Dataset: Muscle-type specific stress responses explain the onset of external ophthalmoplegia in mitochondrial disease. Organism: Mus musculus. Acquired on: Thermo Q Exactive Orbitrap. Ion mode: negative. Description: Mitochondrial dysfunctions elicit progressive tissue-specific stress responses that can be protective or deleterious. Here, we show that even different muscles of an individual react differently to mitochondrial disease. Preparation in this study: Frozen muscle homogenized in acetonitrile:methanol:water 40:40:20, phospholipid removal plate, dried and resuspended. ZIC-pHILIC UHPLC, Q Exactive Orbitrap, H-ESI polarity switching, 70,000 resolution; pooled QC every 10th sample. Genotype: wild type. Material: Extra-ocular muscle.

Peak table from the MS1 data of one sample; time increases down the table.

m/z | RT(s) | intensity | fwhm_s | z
61.997 | 640 | 1.1e6 | 8 | -
156.013 | 640 | 4.1e5 | 35 | -
505.106 | 642 | 5.7e6 | 7 | 1
175.025 | 642 | 3.5e6 | 13 | -
121.041 | 642 | 9.3e5 | 44 | -
61.006 | 643 | 4.0e6 | 5 | -
636.178 | 643 | 2.6e6 | 6 | -
761.195 | 643 | 7.3e5 | 5 | -
173.046 | 643 | 2.8e5 | 9 | -
511.161 | 644 | 5.5e6 | 8 | 1
304.071 | 644 | 2.0e6 | 19 | -
380.092 | 644 | 1.7e6 | 7 | -
131.001 | 644 | 1.3e6 | 10 | -
767.249 | 644 | 6.0e5 | 5 | -
556.107 | 644 | 4.3e5 | 5 | -
387.165 | 644 | 2.6e5 | 9 | -
152.535 | 645 | 2.5e6 | 8 | -
642.232 | 645 | 1.0e6 | 8 | -
115.040 | 645 | 5.7e5 | 29 | -
693.233 | 645 | 4.9e5 | 7 | -
117.020 | 645 | 2.2e5 | 9 | -
255.077 | 646 | 4.1e6 | 12 | -
59.014 | 646 | 2.1e6 | 12 | -
568.216 | 646 | 9.5e5 | 8 | -
773.304 | 646 | 5.0e5 | 8 | -
59.985 | 646 | 2.6e5 | 8 | -
161.046 | 647 | 5.1e6 | 9 | 1
310.126 | 647 | 3.8e6 | 13 | 1
517.216 | 647 | 1.9e6 | 8 | -
188.057 | 647 | 1.6e6 | 9 | -
179.056 | 647 | 8.7e5 | 21 | -
145.051 | 647 | 8.3e5 | 10 | -
263.009 | 647 | 5.8e5 | 12 | -
61.012 | 647 | 3.8e5 | 8 | -
195.051 | 649 | 2.6e6 | 13 | -
779.359 | 649 | 1.5e6 | 7 | 1
648.287 | 649 | 1.4e6 | 8 | -
131.059 | 649 | 1.1e6 | 13 | -
262.129 | 649 | 4.0e5 | 7 | -
359.151 | 649 | 4.0e5 | 8 | -
523.270 | 650 | 1.8e6 | 8 | -
324.094 | 650 | 1.8e6 | 13 | -
654.342 | 650 | 1.5e6 | 8 | -
60.988 | 650 | 1.4e6 | 16 | -
125.018 | 650 | 9.0e5 | 12 | -
308.081 | 650 | 4.6e5 | 16 | -
407.201 | 651 | 3.1e6 | 8 | -
325.126 | 651 | 1.2e6 | 9 | -
538.270 | 651 | 1.0e6 | 8 | -
669.341 | 651 | 1.0e6 | 7 | -
119.035 | 651 | 5.6e5 | 19 | -
449.109 | 651 | 3.0e5 | 7 | -
127.051 | 652 | 2.4e6 | 10 | -
228.081 | 652 | 6.6e5 | 15 | -
370.152 | 652 | 3.4e5 | 6 | -
103.015 | 652 | 2.9e5 | 10 | -
175.061 | 652 | 2.0e5 | 7 | -
276.131 | 653 | 2.8e6 | 9 | 1
110.985 | 653 | 2.0e6 | 5 | -
108.013 | 653 | 1.5e6 | 9 | -
71.014 | 653 | 8.3e5 | 16 | -
90.045 | 653 | 4.6e5 | 12 | -
125.036 | 653 | 4.3e5 | 7 | -
239.082 | 653 | 3.6e5 | 6 | -
143.035 | 653 | 2.9e5 | 15 | -
408.185 | 654 | 8.3e5 | 9 | -
146.059 | 654 | 7.9e5 | 9 | -
270.076 | 654 | 5.7e5 | 14 | -
113.025 | 654 | 5.2e5 | 21 | -
277.115 | 654 | 4.5e5 | 7 | -
242.055 | 654 | 3.5e5 | 6 | -
63.962 | 654 | 2.5e5 | 8 | -
131.046 | 656 | 4.3e6 | 10 | -
145.108 | 656 | 4.6e5 | 10 | -
257.054 | 656 | 4.2e5 | 8 | -
147.043 | 657 | 4.2e5 | 10 | -
110.986 | 658 | 3.5e6 | 8 | -
271.060 | 658 | 9.7e5 | 9 | -
145.999 | 658 | 6.1e5 | 10 | -
165.041 | 658 | 5.5e5 | 15 | -
128.035 | 659 | 5.2e6 | 8 | 1
78.959 | 659 | 8.9e5 | 13 | -
237.125 | 659 | 2.5e5 | 10 | -
114.056 | 660 | 3.3e5 | 25 | -
59.025 | 660 | 2.8e5 | 41 | -
557.082 | 660 | 2.0e5 | 10 | -
112.052 | 661 | 2.0e6 | 178 | -
60.988 | 661 | 1.5e6 | 9 | -
91.649 | 661 | 2.2e5 | 19 | -
313.128 | 663 | 4.5e5 | 7 | -
182.059 | 664 | 4.4e5 | 10 | -
91.029 | 664 | 2.4e5 | 16 | -
329.112 | 664 | 2.3e5 | 6 | -
130.051 | 665 | 3.2e6 | 12 | -
244.059 | 665 | 1.8e6 | 10 | -
299.055 | 665 | 6.0e5 | 7 | -
58.029 | 665 | 3.0e5 | 9 | -
132.030 | 666 | 2.5e6 | 5 | -
121.030 | 666 | 9.6e5 | 50 | -
175.038 | 666 | 5.6e5 | 9 | -
272.054 | 666 | 4.7e5 | 8 | -
174.034 | 667 | 6.7e5 | 8 | -
59.014 | 668 | 1.8e6 | 45 | -
300.049 | 668 | 1.0e6 | 13 | -
174.101 | 668 | 5.3e5 | 12 | -
114.020 | 668 | 5.0e5 | 19 | -
156.030 | 668 | 4.8e5 | 12 | -
89.023 | 668 | 3.9e5 | 20 | -
115.004 | 668 | 2.9e5 | 23 | -
160.062 | 669 | 1.2e6 | 10 | -
75.009 | 669 | 5.4e5 | 12 | -
103.040 | 669 | 1.9e5 | 10 | -
131.035 | 671 | 2.3e6 | 10 | -
60.988 | 671 | 2.0e6 | 6 | -
60.998 | 672 | 2.1e6 | 8 | -
191.020 | 673 | 4.5e6 | 44 | -
90.972 | 673 | 3.1e5 | 17 | -
209.030 | 674 | 2.4e6 | 37 | -
296.031 | 674 | 3.2e5 | 7 | -
102.056 | 675 | 1.2e6 | 15 | -
363.034 | 675 | 5.0e5 | 15 | -
558.066 | 676 | 4.8e6 | 12 | 1
78.959 | 676 | 2.6e6 | 6 | -
273.038 | 676 | 1.4e6 | 10 | -
304.044 | 676 | 9.9e5 | 7 | -
291.012 | 676 | 6.7e5 | 16 | -
273.002 | 676 | 6.0e5 | 19 | -
192.023 | 676 | 4.3e5 | 34 | -
61.006 | 678 | 4.6e6 | 9 | -
278.529 | 678 | 1.0e6 | 12 | -
381.044 | 678 | 4.9e5 | 19 | -
214.012 | 678 | 4.0e5 | 5 | -
237.124 | 678 | 2.2e5 | 9 | -
61.005 | 679 | 3.4e6 | 12 | -
78.959 | 679 | 3.0e6 | 6 | -
104.036 | 679 | 2.7e6 | 13 | -
244.939 | 679 | 1.4e6 | 9 | -
487.100 | 679 | 1.2e6 | 13 | -
158.952 | 679 | 4.0e5 | 14 | -
145.014 | 679 | 3.3e5 | 8 | -
343.020 | 680 | 4.2e6 | 9 | 1
60.008 | 680 | 9.4e5 | 10 | -
334.971 | 680 | 9.1e5 | 10 | -
82.979 | 680 | 4.9e5 | 7 | -
274.104 | 680 | 4.6e5 | 5 | -
94.981 | 681 | 1.4e6 | 37 | -
222.924 | 681 | 4.9e5 | 13 | -
425.002 | 681 | 3.6e5 | 7 | -
170.947 | 681 | 3.3e5 | 9 | -
171.067 | 681 | 2.7e5 | 6 | -
310.994 | 682 | 8.6e5 | 9 | -
401.026 | 682 | 7.5e5 | 9 | -
495.042 | 682 | 3.5e5 | 7 | -
98.967 | 682 | 3.1e5 | 41 | -
606.075 | 683 | 3.1e6 | 12 | 1
405.011 | 683 | 7.9e5 | 9 | -
230.015 | 683 | 6.1e5 | 12 | -
203.067 | 683 | 3.1e5 | 9 | -
323.029 | 685 | 5.0e6 | 12 | 1
128.932 | 685 | 5.4e5 | 8 | -
74.025 | 686 | 3.8e6 | 13 | -
423.091 | 686 | 8.4e5 | 14 | -
60.010 | 686 | 6.8e5 | 8 | -
211.001 | 686 | 3.8e5 | 13 | -
513.122 | 686 | 3.7e5 | 10 | -
302.534 | 687 | 1.2e6 | 12 | -
118.051 | 687 | 2.6e5 | 21 | -
269.249 | 687 | 2.1e5 | 16 | -
341.005 | 688 | 1.3e6 | 10 | -
85.030 | 688 | 4.4e5 | 24 | -
91.648 | 688 | 1.9e5 | 7 | -
250.973 | 689 | 1.4e6 | 12 | -
131.083 | 689 | 1.4e6 | 12 | -
99.009 | 689 | 8.1e5 | 12 | -
117.053 | 689 | 3.6e5 | 7 | -
256.070 | 689 | 3.1e5 | 7 | -
73.030 | 690 | 4.4e6 | 9 | -
174.089 | 690 | 3.6e6 | 12 | -
258.038 | 690 | 8.7e5 | 9 | -
117.024 | 690 | 4.4e5 | 7 | -
341.109 | 692 | 3.3e6 | 21 | -
361.018 | 692 | 1.0e6 | 14 | -
117.015 | 692 | 5.6e5 | 6 | -
511.107 | 692 | 3.7e5 | 7 | -
357.000 | 692 | 3.0e5 | 5 | -
114.056 | 692 | 2.2e5 | 6 | -
96.970 | 693 | 5.5e6 | 13 | -
338.989 | 693 | 3.5e6 | 10 | 1
118.023 | 693 | 3.0e6 | 12 | -
129.019 | 693 | 2.7e6 | 15 | -
119.024 | 693 | 5.7e5 | 12 | -
166.054 | 693 | 5.3e5 | 8 | -
116.986 | 693 | 3.3e5 | 9 | -
161.046 | 694 | 2.5e6 | 23 | 1
317.028 | 694 | 7.4e5 | 9 | -
253.050 | 694 | 3.5e5 | 12 | -
143.035 | 694 | 3.0e5 | 28 | -
154.062 | 695 | 1.3e6 | 44 | -
379.029 | 695 | 1.1e6 | 13 | -
221.067 | 695 | 6.7e5 | 19 | -
